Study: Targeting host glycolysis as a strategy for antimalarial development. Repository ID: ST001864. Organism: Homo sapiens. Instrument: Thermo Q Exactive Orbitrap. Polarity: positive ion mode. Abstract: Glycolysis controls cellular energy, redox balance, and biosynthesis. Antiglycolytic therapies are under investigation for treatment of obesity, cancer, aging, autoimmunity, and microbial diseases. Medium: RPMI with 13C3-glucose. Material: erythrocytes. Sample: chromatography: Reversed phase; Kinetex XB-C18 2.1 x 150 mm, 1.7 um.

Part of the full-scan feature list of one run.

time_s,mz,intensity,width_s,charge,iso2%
100,116.006,6.4e5,24,-,-
100,211.962,5.9e5,8,-,-
102,267.970,1.2e6,13,-,-
103,311.996,8.5e5,11,-,-
103,81.020,5.8e5,12,-,-
103,308.107,5.0e5,7,-,-
103,79.022,1.8e9,8,-,-
103,309.095,9.1e6,11,1,2
103,310.087,3.9e6,11,-,-
103,330.073,1.7e6,12,1,-
103,290.135,1.1e6,8,-,-
103,346.047,5.5e5,12,-,-
104,247.144,4.9e5,24,-,-
105,81.018,7.7e7,3,-,-
105,396.979,4.3e5,13,-,-
105,224.128,4.0e5,18,-,-
105,308.091,8.3e7,12,-,-
105,233.982,1.8e6,11,-,-
105,79.029,1.6e6,4,-,-
105,179.049,1.2e6,13,-,-
105,615.175,1.1e6,9,-,-
105,188.071,5.7e5,38,-,-
105,233.059,5.5e5,11,-,-
105,315.006,4.7e5,11,-,-
105,311.090,3.8e5,13,-,-
106,79.017,1.5e6,5,-,-
108,118.087,1.7e6,16,-,-
108,236.992,6.7e5,11,-,-
108,81.020,5.8e5,12,-,-
108,81.026,4.1e6,7,-,-
108,165.938,4.9e5,13,-,-
109,128.951,2.0e6,18,-,-
110,79.022,1.5e9,5,-,-
110,113.964,2.6e6,21,-,-
110,100.015,5.4e5,23,-,-
110,118.508,7.5e5,19,-,-
110,154.990,6.1e5,71,-,-
112,81.018,5.6e7,8,-,-
112,113.108,2.7e6,32,-,-
112,114.092,2.6e6,14,-,-
115,79.024,6.0e6,4,-,-
115,97.512,1.0e6,48,-,-
117,79.022,1.0e9,3,-,-
117,88.507,7.2e5,42,-,-
118,114.092,2.6e6,6,-,-
119,79.022,9.7e8,2,-,-
119,109.020,8.2e5,45,-,-
120,123.056,2.9e6,4,-,-
120,81.018,4.8e7,6,-,-
121,79.022,9.9e8,3,-,-
124,79.022,8.7e8,8,-,-
124,98.513,4.1e5,6,-,-
125,81.018,3.6e7,3,-,-
127,81.018,3.3e7,13,-,-
127,98.513,4.2e5,4,-,-
129,114.092,2.5e6,4,-,-
129,79.029,5.5e5,9,-,-
131,79.022,6.2e8,10,-,-
131,111.021,5.6e5,49,-,-
132,100.511,5.6e5,52,-,-
133,141.959,1.3e6,53,-,-
133,135.946,1.0e6,37,-,-
133,70.014,9.0e5,51,-,-
133,161.970,4.7e5,51,-,-
134,107.951,6.7e5,51,-,-
134,125.961,5.7e5,51,-,-
134,163.940,4.7e5,41,-,-
134,143.959,4.5e5,41,-,-
134,79.029,4.4e5,12,-,-
134,186.981,3.9e5,48,-,-
135,74.061,8.9e6,3,-,-
138,81.018,2.7e7,3,-,-
139,307.083,1.4e6,35,-,-
140,115.965,7.2e5,67,-,-
140,116.972,6.8e5,58,-,-
140,159.969,6.0e5,42,-,-
141,98.513,4.6e5,15,-,-
142,81.018,2.0e7,3,-,-
143,130.050,2.8e6,35,1,-
144,79.022,4.4e8,6,-,-
144,81.018,2.1e7,5,-,-
145,90.527,1.5e6,57,-,-
145,81.521,5.8e5,49,-,-
147,81.018,1.8e7,5,-,-
148,169.977,6.4e5,65,-,-
149,139.988,6.9e5,60,-,-
150,74.061,8.8e6,4,-,-
150,79.022,3.8e8,8,-,-
150,166.086,4.5e6,30,-,-
150,120.081,3.9e6,30,1,-
150,184.986,1.0e6,53,-,-
150,238.928,6.7e5,25,-,-
150,210.933,6.4e5,25,-,-
150,199.988,6.2e5,51,-,-
150,182.985,5.5e5,51,-,-
150,102.035,4.7e5,27,-,-
150,193.930,4.1e5,23,-,-
154,167.090,4.4e5,30,-,-
156,74.061,9.6e6,5,-,-
159,74.061,9.9e6,9,-,-
160,79.022,2.7e8,5,-,-
160,81.018,1.3e7,3,-,-
160,100.076,1.1e7,69,-,-
163,79.024,1.7e6,7,-,-
167,100.076,1.3e7,5,-,-
167,81.026,5.5e5,14,-,-
167,79.022,2.4e8,9,-,-
169,79.019,1.5e6,8,-,-
170,79.020,1.8e6,9,-,-
175,79.022,1.9e8,2,-,-
177,74.061,1.0e7,3,-,-
180,79.022,2.0e8,5,-,-
